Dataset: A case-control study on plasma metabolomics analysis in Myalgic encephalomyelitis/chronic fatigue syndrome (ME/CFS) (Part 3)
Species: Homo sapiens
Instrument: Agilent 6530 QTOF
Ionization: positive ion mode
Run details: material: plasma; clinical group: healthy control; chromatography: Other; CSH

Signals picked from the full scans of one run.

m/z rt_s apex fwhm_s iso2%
122.069 8 1.3e4 4 -
122.065 16 1.4e4 12 -
122.068 22 1.4e4 5 -
198.096 25 5.3e4 1 -
162.113 27 2.0e4 2 -
150.111 27 1.5e4 2 -
301.144 27 1.2e4 4 -
173.077 27 3.4e4 2 -
217.104 27 3.4e4 2 -
139.051 27 2.5e4 2 -
476.306 27 1.3e4 3 -
195.122 28 7.3e4 3 -
151.096 28 2.9e4 3 -
344.227 28 2.5e4 3 -
388.253 28 2.4e4 3 -
239.149 28 2.0e4 3 -
300.197 28 1.8e4 2 -
432.279 28 1.7e4 3 -
256.175 28 1.2e4 1 -
168.121 28 1.2e4 2 -
172.133 29 1.8e4 2 -
133.076 30 4.2e4 2 -
193.142 30 1.8e4 2 -
215.126 30 1.5e4 2 -
200.073 31 2.1e4 6 -
251.184 31 2.4e4 2 -
200.163 32 2.2e4 2 -
244.190 33 6.3e4 2 -
207.158 33 4.3e4 2 -
226.181 33 3.6e4 2 -
209.200 33 2.0e4 2 -
247.154 34 1.4e4 3 -
297.198 35 1.7e4 2 -
315.299 36 3.2e4 3 -
228.195 36 3.5e5 3 -
272.233 36 6.2e4 3 -
250.177 36 3.4e4 3 -
316.247 36 1.5e4 2 -
329.314 36 1.2e4 3 -
122.061 37 1.3e4 7 -
257.168 39 1.6e4 5 -
122.065 40 1.2e4 11 -
286.144 42 2.1e4 3 -
269.205 42 1.2e4 2 -
318.190 44 2.7e4 2 -
301.160 44 1.4e4 3 -
256.226 46 1.2e4 4 -
341.279 47 3.5e5 2 4
428.383 47 6.7e4 2 5
385.316 47 3.2e4 2 5
442.399 47 2.5e4 2 -
331.218 54 2.4e4 3 -
122.064 60 1.5e4 24 -
468.308 60 1.2e4 3 -
448.326 61 3.5e4 2 -
267.184 63 7.6e5 3 -
269.196 64 4.7e4 3 -
422.372 66 2.8e4 3 -
494.323 66 1.7e4 4 -
354.276 67 1.8e4 3 -
286.273 68 4.0e5 3 3
268.262 68 7.2e4 3 -
520.338 69 5.4e4 3 7
568.339 70 1.8e4 3 10
544.339 73 1.3e5 3 7
520.339 75 5.1e5 3 7
609.228 75 1.3e4 3 25
247.226 78 1.3e5 3 -
264.252 78 6.9e4 3 -
269.208 78 3.1e4 2 -
308.279 78 2.9e5 3 2
291.252 78 1.9e5 3 3
352.304 78 5.8e4 2 -
313.234 78 4.6e4 3 -
335.281 78 2.7e4 2 -
378.356 78 2.0e4 3 -
466.292 81 5.0e4 3 -
496.339 82 1.6e5 3 6
122.061 83 1.4e4 16 -
546.355 86 1.3e4 5 -
122.066 87 1.3e4 3 -
496.338 90 1.8e6 3 5
991.671 90 2.4e4 2 -
518.320 90 3.3e4 3 -
522.354 91 3.9e4 3 -
122.057 91 1.3e4 3 -
122.063 95 1.3e4 6 -
722.504 97 2.0e4 3 11
766.531 97 1.4e4 4 -
678.478 97 2.6e4 3 8
634.451 98 2.6e4 3 11
590.425 98 2.8e4 3 8
522.354 99 1.9e5 4 6
546.398 99 2.6e4 3 8
502.373 99 1.7e4 4 -
122.060 99 1.4e4 3 -
458.346 100 1.2e4 3 -
510.355 101 2.9e4 4 -
400.341 101 1.3e4 3 -
174.127 108 3.8e4 3 -
510.355 111 4.3e5 4 6
426.355 111 1.5e4 4 -
402.356 113 1.9e4 3 -
350.307 116 1.2e4 6 -
275.265 118 1.2e4 2 -
336.317 118 1.4e4 3 -
524.370 125 2.6e4 4 -
350.314 125 1.5e4 11 38
524.370 136 4.3e5 4 7
410.261 141 1.7e4 3 -
122.064 143 1.4e4 28 -
286.229 149 2.3e4 3 -
369.383 151 5.3e4 4 -
385.377 152 5.3e4 4 5
122.066 158 1.2e4 6 -
122.062 159 1.4e4 25 -
377.212 160 2.8e4 3 -
378.219 160 1.9e4 3 -
430.387 163 3.0e4 4 8
414.320 166 1.2e4 4 -
374.325 170 2.3e4 3 -
357.299 170 1.8e4 3 -
473.430 173 6.1e4 3 6
430.364 173 4.5e4 2 -
226.185 173 4.3e4 2 -
228.197 173 3.3e4 3 -
487.445 173 2.1e4 3 -
345.299 176 3.5e4 2 -
327.288 176 1.4e4 2 -
518.368 178 8.7e5 2 7
588.446 178 3.2e5 3 9
523.323 178 1.3e5 3 6
602.462 178 1.3e5 3 9
545.379 178 1.0e5 3 8
501.341 178 3.5e4 3 9
574.430 178 2.3e4 3 8
441.320 178 2.3e4 3 -
560.408 178 1.9e4 3 -
159.064 178 1.4e4 2 -
228.196 180 3.3e4 2 -
439.212 180 1.5e4 75 -
473.430 180 4.5e4 3 8
430.365 180 3.9e4 3 -
226.193 180 1.9e4 2 -
244.190 180 1.8e4 3 -
487.446 180 1.6e4 2 -
122.058 180 1.3e4 8 -
345.299 182 4.1e5 3 4
362.326 182 2.5e5 3 4
522.879 182 4.6e4 3 8
713.595 182 1.6e4 2 -
532.901 182 1.4e4 19 19
367.281 182 3.4e5 2 4
711.573 182 6.5e4 2 -
327.288 182 6.2e4 3 -
714.603 182 3.3e4 2 11
741.614 182 2.0e4 2 -
301.141 182 1.7e4 21 -
389.336 182 1.6e4 2 -
380.279 182 1.2e4 4 -
366.263 183 3.3e4 12 -
547.925 183 1.5e4 68 -
432.402 183 1.8e4 4 -
446.419 183 1.8e4 3 12
122.063 185 1.4e4 5 -
239.224 185 3.2e4 6 -
212.196 185 1.4e4 6 -
241.221 185 1.4e4 5 -
601.437 185 1.3e4 2 -
579.425 186 1.5e4 3 -
225.208 186 9.4e4 6 34
425.197 186 1.8e4 4 -
439.213 186 1.3e4 4 -
211.193 187 9.9e4 6 -
213.190 187 3.2e4 6 -
557.413 187 1.5e4 2 -
500.430 187 5.5e4 2 -
535.399 187 1.4e4 3 -
546.917 188 2.1e4 66 -
513.386 188 1.3e4 2 -
284.294 188 3.3e4 2 -
280.162 188 1.3e4 8 -
381.299 189 4.5e5 2 5
421.292 189 8.5e5 3 5
443.347 189 1.6e5 4 6
399.309 189 1.2e5 3 5
437.265 189 2.5e4 4 -
413.265 189 2.1e4 5 -
236.166 189 1.5e4 4 -
811.568 189 1.3e4 4 22
479.251 189 1.3e4 3 -
416.335 190 1.3e6 3 5
339.288 190 8.8e4 3 5
832.636 191 1.2e4 2 -
563.943 192 1.4e5 128 -
500.429 192 7.0e4 3 7
486.413 192 4.6e4 3 9
472.398 192 2.2e4 3 -
458.384 192 2.0e4 3 -
788.608 192 1.6e4 2 -
340.391 192 1.4e4 4 -
561.948 192 2.4e4 111 -
744.581 192 1.4e4 2 -
310.309 193 1.7e4 3 -
576.416 195 1.2e4 2 -
187.060 195 1.2e4 30 -
565.944 202 2.2e4 113 -
425.197 202 1.9e4 11 -
725.518 203 1.3e4 3 -
703.507 203 1.5e4 3 -
681.492 204 2.0e4 2 -
659.480 205 2.8e4 2 -
568.426 205 6.2e4 3 12
637.467 206 2.4e4 3 -
567.418 206 1.6e4 3 -
566.411 206 1.3e4 3 -
391.284 206 7.1e5 3 5
478.388 206 4.9e5 3 7
492.404 206 1.7e5 3 8
803.542 206 1.3e5 3 16
413.265 206 1.0e5 3 5
435.321 206 7.2e4 3 -
149.023 206 4.8e4 3 -
464.372 206 3.9e4 3 -
450.355 206 2.0e4 3 -
261.147 206 1.1e4 2 -
615.453 207 3.1e4 3 -
593.442 207 3.4e4 4 -
571.428 208 3.2e4 3 -
482.283 208 2.3e4 3 -
481.275 208 1.8e4 3 -
371.314 208 1.5e4 3 -
549.927 209 4.6e4 56 -
549.414 209 3.3e4 3 -
1080.793 209 1.5e4 4 26
338.341 210 4.9e4 3 -
425.445 210 1.5e4 3 -
527.400 210 3.1e4 3 -
1036.770 210 1.7e4 3 24
505.388 211 2.5e4 3 -
992.743 211 1.9e4 3 19
636.458 211 1.5e4 3 -
948.719 212 2.1e4 3 19
483.375 212 1.8e4 3 -
904.693 213 2.6e4 3 19
860.666 215 2.6e4 3 14
816.638 216 2.5e4 3 -
772.612 217 2.1e4 3 18
439.212 217 1.7e4 13 -
368.424 219 6.4e4 4 6
728.588 219 2.2e4 3 11
312.325 219 1.7e4 3 -
684.561 220 2.2e4 3 -
122.061 220 1.3e4 35 -
439.461 221 2.3e4 5 -
382.378 221 1.0e5 3 -
338.341 222 2.4e5 3 4
675.675 222 2.0e5 2 12
360.322 222 5.8e4 2 5
366.263 222 3.2e4 90 -
413.265 222 1.9e4 4 -
425.444 222 1.8e4 5 -
640.535 222 1.6e4 3 -
860.212 222 1.2e4 3 19
596.509 224 1.4e4 3 -
506.419 229 1.5e4 17 -
419.314 230 1.8e4 16 -
460.362 231 3.3e4 3 -
568.426 234 1.5e4 4 -
122.060 240 1.3e4 10 -
366.371 242 2.9e4 3 -
453.476 242 1.5e4 3 -
122.064 243 1.2e4 9 -
253.239 244 1.2e4 66 -
239.224 245 5.2e4 62 -
425.196 247 2.8e4 31 -
570.442 249 1.3e4 4 -
675.542 250 1.1e5 4 11
225.208 252 1.3e5 64 -
186.057 252 7.3e4 107 -
122.059 252 1.2e4 5 -
439.377 255 8.4e4 5 7
479.374 255 6.2e4 4 8
474.414 256 2.1e5 4 6
701.558 256 1.7e5 5 12
935.751 256 1.5e5 3 20
544.492 256 7.1e4 5 11
257.210 256 5.7e4 4 -
501.425 256 5.3e4 5 10
457.388 256 3.4e4 4 -
530.476 256 3.0e4 5 9
516.460 256 2.6e4 6 -
558.508 257 9.6e4 6 9
780.553 258 1.6e4 5 -
804.553 259 1.3e4 6 27
226.211 261 2.0e4 62 -
754.537 263 3.0e4 5 14
227.205 264 4.6e4 64 -
439.212 264 2.3e4 25 -
241.221 265 1.9e4 61 -
689.558 267 7.3e4 5 11
830.567 268 2.6e4 5 20
730.536 268 7.1e4 4 14
122.057 268 1.3e4 33 -
756.553 273 1.7e5 10 14
212.195 273 1.9e4 65 -
780.553 275 3.4e5 4 -
806.569 275 2.1e5 5 17
782.569 280 5.3e5 5 15
512.502 280 2.7e4 13 16
804.550 280 1.6e4 5 -
768.554 281 3.0e4 5 15
1485.131 285 1.6e4 3 53
1459.117 285 1.4e4 3 46
744.553 286 8.5e4 6 16
725.556 286 8.4e4 5 12
1406.137 286 4.4e4 4 43
1550.112 287 1.4e4 4 44
1562.111 287 1.2e4 4 63
1509.132 287 9.7e4 3 52
703.573 288 2.3e6 6 12
862.623 288 2.5e4 3 95
376.395 288 2.1e4 2 -
577.517 288 1.8e4 3 -
522.879 288 4.1e4 10 -
1588.127 288 1.8e4 5 68
1612.127 289 2.3e5 4 62
828.550 289 1.0e5 5 19
1693.122 289 1.2e4 4 64
806.567 290 4.6e6 5 19
904.589 290 3.4e4 6 18
764.557 290 3.0e4 5 -
886.509 290 1.7e4 4 -
1513.103 290 1.2e4 2 -
887.561 290 8.7e4 6 20
627.534 291 1.9e5 5 12
706.540 291 1.7e5 3 12
770.568 291 5.8e4 5 17
909.544 291 3.2e4 4 18
369.351 292 2.5e5 4 6
729.590 292 6.9e5 4 12
832.585 292 3.0e5 4 18
776.579 292 3.5e4 4 22
794.570 292 2.8e4 7 19
790.573 292 1.7e4 5 -
751.571 292 1.3e4 5 37
792.588 293 2.1e4 9 -
858.599 293 2.0e4 3 19
211.193 294 1.4e5 9 -
603.533 294 1.1e5 3 10
863.563 294 2.6e4 2 -
766.571 294 2.5e4 7 19
425.196 294 1.6e4 8 -
439.212 294 1.5e4 7 -
213.190 294 4.8e4 6 -
416.363 294 1.1e4 4 -
840.620 295 1.7e4 6 22
479.391 295 1.3e4 28 -
732.554 296 3.3e5 6 13
754.540 296 1.2e4 5 -
1514.114 297 5.8e4 5 -
862.510 297 1.7e4 6 -
1628.099 298 3.8e4 5 57
764.525 298 2.9e4 5 -
784.957 298 1.3e4 4 -
1195.329 298 1.1e4 4 -
782.568 298 6.6e6 5 17
1564.130 298 6.9e5 5 53
804.551 298 2.3e5 5 -
1586.111 298 4.9e4 4 72
805.053 298 1.6e4 4 -
781.849 299 1.5e4 4 -
1590.144 300 1.4e5 3 55
705.590 300 9.6e4 5 -
1616.150 300 1.7e4 4 58
808.584 301 9.4e5 5 16
830.565 301 2.8e4 5 -
820.583 301 2.5e4 10 -
812.552 301 2.1e4 8 24
1540.126 301 2.7e5 4 -
1562.109 301 2.2e4 3 -
1604.104 301 1.6e4 3 56
790.572 303 4.3e4 6 -
536.164 303 2.8e4 4 46
760.963 304 2.7e4 3 -
1548.130 304 1.2e4 5 -
758.568 304 1.1e7 5 18
1516.126 304 1.5e6 4 48
780.551 304 3.1e5 6 -
1538.109 304 1.0e5 5 -
1475.147 304 2.2e4 4 51
1538.606 304 1.8e4 4 -
1582.103 304 1.8e4 6 -
1159.327 304 1.4e4 5 -
717.589 305 2.1e5 5 13
1580.100 306 3.9e4 6 -
1542.142 307 2.1e5 4 50
834.599 307 3.1e4 14 21
740.525 307 2.7e4 4 -
816.605 307 1.6e4 7 -
